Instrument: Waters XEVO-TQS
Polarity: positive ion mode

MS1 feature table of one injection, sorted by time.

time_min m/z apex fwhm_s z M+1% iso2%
13.35 458.973 1.7e7 12 - - -
13.35 83.220 1.6e7 13 - - -
13.35 295.122 1.5e7 6 - - -
13.37 242.102 3.4e7 23 - - -
13.37 675.950 3.0e7 517 - - -
13.37 203.040 2.4e7 188 - - -
13.37 203.104 2.3e7 188 - - -
13.37 295.955 2.1e7 18 - - -
13.37 367.349 1.8e7 16 - - -
13.37 459.165 1.8e7 21 - - -
13.37 202.656 1.7e7 13 - - -
13.37 240.821 1.5e7 23 - - -
13.37 695.220 1.4e7 10 - - -
13.38 675.694 5.2e7 523 - - -
13.38 99.679 2.6e7 310 - - -
13.38 296.147 2.5e7 20 - - -
13.38 296.403 2.0e7 16 - - -
13.38 296.467 2.0e7 15 - - -
13.38 296.531 1.8e7 13 - - -
13.38 213.926 1.8e7 19 - - -
13.38 185.046 1.7e7 12 - - -
13.38 214.503 1.7e7 14 - - -
13.38 481.319 1.6e7 17 - - -
13.38 69.130 1.5e7 7 - - -
13.38 58.947 1.5e7 5 - - -
13.38 300.885 1.4e7 14 - - -
13.40 99.935 3.4e7 502 - - -
13.40 100.256 3.3e7 499 - - -
13.40 676.142 2.8e7 344 - - -
13.40 296.339 2.4e7 18 - - -
13.40 100.384 2.3e7 106 - - -
13.40 95.132 1.8e7 74 - - -
13.40 81.107 1.7e7 74 - - -
13.40 80.722 1.7e7 69 - - -
13.40 241.334 1.7e7 36 - - -
13.40 241.014 1.6e7 10 - - -
13.40 94.876 1.5e7 28 - - -
13.40 97.118 1.5e7 22 - - -
13.40 278.986 1.5e7 5 - - -
13.40 97.182 1.5e7 12 - - -
13.42 94.940 1.8e7 82 - - -
13.42 95.260 1.8e7 16 - - -
13.42 85.141 1.7e7 9 - - -
13.42 367.029 1.6e7 10 - - -
13.43 118.060 1.8e7 11 - - -
13.43 407.047 1.6e7 7 - - -
13.45 301.333 1.6e7 12 - - -
13.45 366.773 1.6e7 8 - - -
13.45 70.795 1.6e7 18 - - -
13.45 337.063 1.4e7 5 - - -
13.47 366.837 1.5e7 12 - - -
13.47 89.176 1.4e7 6 - - -
13.48 70.859 1.9e7 21 - - -
13.48 70.923 1.8e7 25 - - -
13.48 364.468 1.6e7 6 - - -
13.48 415.115 1.5e7 7 - - -
13.48 415.371 1.4e7 15 - - -
13.48 71.244 1.4e7 8 - - -
13.50 148.543 1.8e7 15 - - -
13.50 69.066 1.7e7 39 - - -
13.50 89.112 1.6e7 20 - - -
13.50 182.164 1.6e7 8 - - -
13.50 82.900 1.5e7 9 - - -
13.50 414.923 1.5e7 6 - - -
13.50 185.174 1.5e7 7 - - -
13.50 276.745 1.5e7 10 - - -
13.52 371.639 3.7e7 42 - - -
13.52 277.193 2.6e7 244 - - -
13.52 71.180 1.7e7 29 - - -
13.52 282.892 1.6e7 8 - - -
13.52 279.178 1.6e7 52 - - -
13.53 297.107 3.8e7 26 - - -
13.53 297.427 3.4e7 25 - - -
13.53 422.862 1.9e7 24 - - -
13.53 317.598 1.9e7 73 - - -
13.53 185.046 1.5e7 6 - - -
13.55 675.630 5.7e7 524 - - -
13.55 372.216 1.7e7 17 - - -
13.55 70.667 1.6e7 6 - - -
13.57 370.935 5.4e7 44 - - -
13.57 396.867 3.5e7 15 - - -
13.57 296.787 2.9e7 26 - - -
13.57 397.635 2.5e7 13 - - -
13.57 71.116 2.0e7 16 - - -
13.57 367.093 1.8e7 36 - - -
13.57 630.046 1.7e7 57 - - -
13.57 442.519 1.7e7 21 - - -
13.57 164.233 1.7e7 12 - - -
13.57 349.165 1.6e7 13 - - -
13.57 349.229 1.6e7 16 - - -
13.57 182.100 1.5e7 15 - - -
13.57 680.816 1.4e7 8 - - -
13.58 397.251 4.9e7 15 - - -
13.58 397.379 4.4e7 14 - - -
13.58 297.043 4.0e7 27 - - -
13.58 297.363 3.7e7 26 - - -
13.58 297.235 3.7e7 28 - - -
13.58 296.851 3.3e7 29 - - -
13.58 397.571 2.9e7 17 - - -
13.58 396.739 2.7e7 16 - - -
